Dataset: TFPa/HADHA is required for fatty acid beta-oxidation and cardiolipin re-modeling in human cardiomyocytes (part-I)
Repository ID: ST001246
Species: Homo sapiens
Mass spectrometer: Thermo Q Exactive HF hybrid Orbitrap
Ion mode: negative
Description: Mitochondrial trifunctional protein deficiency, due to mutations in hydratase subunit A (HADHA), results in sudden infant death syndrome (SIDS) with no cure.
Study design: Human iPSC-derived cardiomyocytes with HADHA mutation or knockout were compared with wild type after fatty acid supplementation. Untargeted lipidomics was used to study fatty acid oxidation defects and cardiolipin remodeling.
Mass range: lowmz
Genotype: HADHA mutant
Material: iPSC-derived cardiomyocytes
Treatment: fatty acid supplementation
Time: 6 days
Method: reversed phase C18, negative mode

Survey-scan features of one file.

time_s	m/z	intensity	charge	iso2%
397	132.0556	3.1e5	-	-
397	114.9351	2.0e5	-	-
398	132.3655	2.8e5	-	-
398	132.6165	1.1e5	-	-
398	874.6574	5.2e5	1	9
398	703.5529	3.8e5	-	-
398	737.5518	2.9e5	-	-
398	565.4398	2.9e5	1	16
398	689.5375	2.2e5	1	-
398	614.5487	2.2e5	-	-
398	860.6399	2.1e5	-	-
398	132.3687	1.4e5	-	-
398	705.5568	1.4e5	-	-
399	726.6263	1.8e5	1	-
399	882.6604	1.4e5	-	-
399	740.6427	3.0e5	1	-
399	134.0348	2.6e5	-	-
400	716.5975	4.5e5	-	-
400	743.6160	4.1e5	1	-
400	212.0899	4.0e5	-	-
400	717.6011	4.0e5	1	26
400	122.0347	2.4e5	-	-
400	690.5815	2.4e5	1	36
400	714.6268	1.5e5	-	-
400	680.6208	1.2e5	-	-
400	900.6708	1.8e5	1	-
400	822.6051	1.7e5	-	-
400	115.0752	1.3e5	-	-
400	276.9917	1.1e5	-	-
401	106.0398	5.1e5	-	-
401	211.2302	1.7e5	-	-
401	613.5060	2.9e5	-	-
401	121.0395	2.1e5	-	-
402	114.9350	1.9e5	-	-
402	211.2272	2.4e5	-	-
402	212.9265	2.2e5	-	-
403	603.4766	1.9e5	-	-
403	212.0206	6.2e5	-	-
404	737.5519	8.6e5	1	19
404	115.9195	8.0e5	-	-
404	116.9273	6.1e5	-	-
404	577.5682	3.2e5	1	-
404	156.9800	2.6e5	-	-
404	119.9458	2.5e5	-	-
404	122.0347	2.3e5	-	-
404	116.9713	1.6e5	-	-
404	156.0557	1.6e5	-	-
404	746.5719	1.4e5	-	-
404	143.9904	1.3e5	-	-
404	614.5088	1.3e5	-	-
404	806.6080	2.1e5	1	-
404	145.0508	1.8e5	-	-
404	159.9780	1.7e5	-	-
405	212.1296	7.5e5	-	-
405	114.9350	2.0e5	-	-
406	629.4926	7.1e5	1	36
406	706.5274	2.6e5	1	-
406	210.0592	2.2e5	-	-
406	284.9906	1.3e5	-	-
406	679.5085	6.4e5	1	51
406	303.2330	1.7e5	-	-
406	379.2691	1.5e5	-	-
406	854.5900	1.5e5	1	-
406	285.2225	1.2e5	-	-
406	389.2912	1.1e5	-	-
407	107.0238	2.1e5	-	-
407	577.4152	1.6e5	-	-
407	715.5526	1.6e5	1	-
407	859.6918	1.5e5	-	-
407	212.1001	1.4e5	-	-
407	136.0505	1.2e5	-	-
407	610.5792	4.5e5	1	10
407	729.5685	2.4e5	1	-
407	873.7090	2.3e5	1	-
407	434.3386	2.0e5	-	-
407	304.2460	1.4e5	-	-
407	294.1795	1.4e5	-	-
407	157.0509	2.3e5	-	-
407	286.1116	1.9e5	-	-
407	215.8982	1.5e5	-	-
407	134.8935	1.5e5	-	-
408	838.5522	2.4e5	1	36
408	854.6745	1.7e5	-	-
408	868.6899	6.1e5	1	17
408	596.5631	4.6e5	1	-
408	798.6032	4.2e5	1	-
408	144.0556	3.1e5	-	-
408	507.3748	2.0e5	1	-
408	493.3600	1.9e5	-	-
408	148.0506	1.9e5	-	-
408	195.1482	1.2e5	-	-
408	369.1591	1.2e5	-	-
409	862.5958	7.2e5	1	12
409	844.6445	6.8e5	1	58
409	871.6607	4.2e5	1	-
409	848.5803	3.3e5	1	12
409	654.5961	2.8e5	-	-
409	655.5088	2.3e5	1	-
409	865.5709	2.2e5	1	-
409	788.5463	1.7e5	-	-
409	855.6772	1.6e5	-	-
409	420.3229	1.4e5	-	-
409	619.4623	1.4e5	-	-
409	605.4467	1.3e5	-	-
409	345.1375	1.5e5	-	-
409	208.3495	1.1e5	-	-
410	592.5679	2.5e5	1	-
410	212.0485	1.5e5	-	-
410	678.6056	5.9e5	-	-
410	752.5514	5.1e5	-	-
410	664.5895	4.9e5	1	-
410	119.0239	2.3e5	-	-
411	212.0523	1.4e5	-	-
411	818.6297	5.2e5	1	40
411	116.9273	5.2e5	-	-
411	842.6739	5.1e5	1	-
411	753.5532	4.0e5	1	-
411	132.0556	3.5e5	-	-
411	122.0348	2.1e5	-	-
411	828.6589	1.5e5	1	-
411	111.0188	1.2e5	-	-
412	622.5788	7.0e5	-	-
412	311.1688	1.5e5	-	-
412	822.6081	1.3e5	1	-
412	171.0665	1.2e5	-	-
412	636.5946	7.4e5	1	-
412	325.1842	2.0e5	-	-
413	211.2293	1.4e5	-	-
413	116.9196	1.2e5	-	-
413	212.0214	4.5e5	-	-
413	612.5502	2.9e5	1	42
413	481.3308	2.1e5	-	-
413	845.6791	1.8e5	-	-
413	528.4507	1.5e5	-	-
414	212.1315	8.2e5	1	-
414	690.6050	8.2e5	1	15
414	859.6937	2.9e5	1	-
415	804.5829	3.2e5	1	-
415	783.6112	3.2e5	-	-
415	527.4472	3.0e5	-	-
415	114.9350	2.4e5	-	-
415	208.3529	1.6e5	-	-
415	644.5995	1.4e5	-	-
416	212.0180	8.4e5	1	-
416	664.5892	2.5e5	-	-
416	212.0514	1.4e5	-	-
416	212.1000	1.4e5	-	-
416	705.5647	1.1e5	-	-
417	654.5595	4.5e5	-	-
417	212.0590	4.2e5	-	-
418	115.9195	8.8e5	-	-
418	212.1289	7.6e5	-	-
418	116.9273	7.1e5	-	-
418	119.9458	3.6e5	-	-
418	778.5667	1.3e5	-	-
418	262.9763	1.1e5	-	-
419	116.9197	1.1e5	-	-
420	368.2473	3.0e5	-	-
420	143.9904	1.8e5	-	-
420	212.0523	1.3e5	-	-
420	119.9458	4.9e5	-	-
420	508.3498	1.7e5	-	-
420	209.0040	1.4e5	-	-
420	121.9428	1.3e5	-	-
420	243.9531	1.2e5	-	-
420	158.9381	1.1e5	-	-
421	394.2631	6.7e5	1	-
421	220.0197	2.1e5	-	-
421	370.2442	1.3e5	-	-
421	212.0935	2.9e5	-	-
421	116.9712	2.2e5	-	-
421	276.9917	1.8e5	-	-
421	102.9307	1.5e5	-	-
422	109.0395	3.6e5	-	-
422	208.3499	1.5e5	-	-
423	239.0593	3.8e5	-	-
423	313.0786	3.5e5	1	-
423	165.0400	3.4e5	-	-
423	706.5717	2.6e5	-	-
423	691.5522	2.3e5	1	-
423	223.0278	1.6e5	-	-
423	676.5983	2.9e5	-	-
423	593.5905	2.8e5	-	-
423	749.5729	2.0e5	1	-
423	215.8993	1.5e5	-	-
423	709.5206	1.4e5	-	-
423	163.6449	1.3e5	-	-
423	156.8902	1.2e5	-	-
423	687.5576	1.2e5	-	-
424	116.0242	2.3e5	-	-
424	159.4014	1.3e5	-	-
424	133.0508	1.2e5	-	-
425	705.5697	4.5e5	-	-
425	162.9011	2.8e5	-	-
425	159.3972	2.6e5	-	-
425	677.6004	1.8e5	-	-
425	162.9054	1.6e5	-	-
425	304.2448	1.6e5	-	-
425	163.1521	1.3e5	-	-
425	730.5773	2.5e5	-	-
425	754.5739	1.5e5	-	-
425	159.6482	1.2e5	-	-
426	838.5959	2.4e5	-	-
426	675.6163	1.3e5	-	-
426	118.0035	1.7e5	-	-
427	724.6474	4.9e5	1	-
427	731.5828	2.4e5	-	-
427	710.6313	2.2e5	-	-
427	212.0999	1.4e5	-	-
427	814.5518	1.2e5	-	-
427	141.0000	5.4e5	-	-
427	211.2269	2.3e5	-	-
427	105.0446	1.2e5	-	-
428	700.6032	4.3e5	-	-
428	701.6062	3.2e5	1	33
428	727.6217	3.1e5	1	-
428	824.6133	1.2e5	-	-
428	243.9531	1.4e5	-	-
428	732.5891	1.2e5	-	-
428	674.5865	1.1e5	-	-
429	215.8995	1.5e5	-	-
429	668.5764	1.3e5	-	-
430	212.0900	4.2e5	-	-
430	114.9350	2.0e5	-	-
430	695.5956	1.4e5	1	-
430	692.6214	1.3e5	-	-
430	121.9428	1.2e5	-	-
430	122.0347	2.0e5	-	-
430	370.2441	1.2e5	-	-
431	212.0967	1.7e5	-	-
432	782.6083	6.2e5	1	14
432	899.7237	2.7e5	1	-
432	885.7081	1.2e5	1	-
433	286.1116	1.7e5	-	-
433	359.1534	1.3e5	-	-
433	619.4624	1.2e5	1	-
433	849.6642	4.1e5	1	45
433	403.3067	1.5e5	-	-
433	420.3227	1.2e5	-	-
433	171.1381	1.2e5	-	-
434	212.1293	7.5e5	-	-
434	212.0214	4.5e5	-	-
434	955.7113	2.7e5	1	-
434	876.6788	2.7e5	1	-
434	212.9271	1.9e5	-	-
434	211.2274	1.9e5	-	-
434	687.5577	1.6e5	1	-
434	272.0961	1.5e5	-	-
434	226.0904	1.2e5	-	-
434	293.1759	6.0e5	1	-
434	331.2675	4.0e5	-	-
434	941.6950	4.0e5	1	-
434	450.3154	2.6e5	-	-
434	497.4580	1.8e5	-	-
434	416.2841	1.5e5	-	-
434	434.3384	1.5e5	-	-
434	507.3749	1.5e5	-	-
434	927.6793	1.4e5	1	-
434	345.1376	1.4e5	-	-
434	577.4152	1.4e5	1	-
434	259.1188	1.3e5	-	-
434	708.5424	1.1e5	1	-
435	681.5249	2.7e5	1	31
435	288.0307	2.1e5	-	-
435	799.6710	1.8e5	1	-
435	717.5703	1.4e5	-	-
435	303.2330	1.3e5	-	-
435	111.0188	1.3e5	-	-
435	305.2487	1.2e5	-	-
435	493.3597	1.3e5	-	-
435	212.0183	8.0e5	-	-
435	114.9350	2.4e5	-	-
435	302.0887	2.2e5	-	-
436	214.0797	6.1e5	1	-
437	142.0400	1.9e5	-	-
437	212.0589	3.7e5	-	-
438	394.2630	7.2e5	1	-
438	116.9196	1.3e5	-	-
438	808.6237	3.1e5	1	-
438	370.2439	1.5e5	-	-
439	208.3495	1.2e5	-	-
440	143.9903	1.7e5	-	-
440	243.9530	1.3e5	-	-
440	115.9195	8.9e5	-	-
440	641.5369	2.0e5	1	-
440	718.6128	1.9e5	1	38
441	116.9273	6.6e5	-	-
441	158.9382	1.3e5	-	-
441	742.6577	1.3e5	-	-
441	655.5529	6.1e5	1	14
441	368.2473	3.5e5	1	-
441	631.5078	1.3e5	-	-
442	212.0149	5.6e5	-	-
443	220.0196	2.5e5	-	-
443	101.9325	5.2e5	-	-
443	481.3309	2.1e5	1	-
444	668.5937	1.9e5	1	-
444	143.9903	1.7e5	-	-
444	212.1348	2.9e5	-	-
444	121.9428	1.5e5	-	-
444	369.2408	6.1e5	-	-
444	667.5530	5.6e5	1	8
444	657.5240	3.2e5	1	40
444	651.6054	2.1e5	1	-
444	116.0242	2.1e5	-	-
444	508.3498	1.8e5	-	-
444	665.6207	1.7e5	1	-
444	641.5767	1.5e5	1	-
444	507.3759	1.3e5	-	-
444	379.2691	1.2e5	-	-
444	133.0508	1.2e5	-	-
444	134.0712	1.2e5	-	-
444	102.9556	1.1e5	-	-
445	117.9275	1.2e5	-	-
446	212.9243	1.2e5	-	-
446	707.5850	2.4e5	1	-
447	114.9350	2.3e5	-	-
447	731.6311	2.4e5	1	-
447	215.8971	1.5e5	-	-
447	115.0289	1.3e5	-	-
447	638.6098	1.2e5	-	-
448	329.1913	1.6e5	-	-
448	856.6892	1.5e5	-	-
448	176.6591	1.4e5	-	-
448	299.0061	1.3e5	-	-
449	870.7052	2.9e5	1	-
449	239.0594	2.8e5	-	-
449	156.9899	1.2e5	-	-
449	212.0966	1.7e5	-	-
450	620.5984	3.9e5	1	-
450	313.0785	2.5e5	-	-
450	846.6603	1.5e5	-	-
450	780.5829	6.2e5	1	-
450	165.0400	2.9e5	-	-
450	223.0198	1.9e5	-	-
450	705.5536	1.3e5	-	-
450	223.0278	1.1e5	-	-
450	212.0202	7.5e5	-	-
450	212.1342	5.7e5	-	-
451	212.1313	7.9e5	-	-
451	690.6415	4.1e5	1	-
451	211.2260	1.3e5	-	-
452	664.6262	4.6e5	1	-
452	650.6101	4.2e5	1	9
452	676.6255	3.3e5	1	-
452	116.9273	6.5e5	-	-
452	116.9713	3.0e5	-	-
452	352.9781	1.5e5	-	-
452	366.9933	1.1e5	-	-
453	640.5817	2.0e5	1	40
453	211.2292	1.7e5	-	-
453	212.9269	1.7e5	-	-
453	214.0806	5.9e5	-	-
453	208.3507	1.5e5	-	-
453	689.5731	1.2e5	-	-
454	122.0348	2.3e5	-	-
454	212.0172	7.5e5	1	-
455	212.1343	5.3e5	-	-
455	116.9273	6.4e5	-	-
455	465.4677	5.6e5	1	-
456	212.0524	1.5e5	-	-
457	246.9811	1.1e5	-	-
457	212.1311	7.8e5	1	-
458	212.0207	6.4e5	-	-
458	211.2263	1.4e5	-	-
458	203.0227	1.1e5	-	-
458	212.9236	1.1e5	-	-
460	159.9780	1.9e5	-	-
460	116.9273	7.4e5	-	-
460	121.9429	1.7e5	-	-
461	119.9458	4.3e5	-	-
461	784.6243	3.4e5	1	-
461	481.3310	2.4e5	-	-
461	508.3499	2.4e5	-	-
461	339.2000	1.5e5	-	-
461	379.2690	1.5e5	-	-
461	212.0488	1.4e5	-	-
461	270.9750	2.0e5	-	-
461	619.4623	1.9e5	-	-
461	160.9729	1.9e5	-	-
461	711.6272	1.8e5	-	-
461	577.4153	1.4e5	1	-
461	403.3068	1.2e5	-	-
462	215.8958	1.3e5	-	-
462	212.1337	6.1e5	1	-
462	694.6365	1.6e5	-	-
462	150.0009	1.5e5	-	-
463	156.9801	3.2e5	-	-
463	708.6526	2.0e5	1	-
463	107.0238	1.8e5	-	-
463	298.1300	1.7e5	-	-
463	759.6157	1.4e5	-	-
463	420.3230	1.3e5	-	-
463	129.9746	1.2e5	-	-
463	269.2124	1.2e5	-	-
463	679.6368	8.5e5	1	12
463	492.3625	5.6e5	-	-
463	212.1276	4.8e5	-	-
463	655.5921	2.4e5	1	35
463	719.5845	1.8e5	1	-
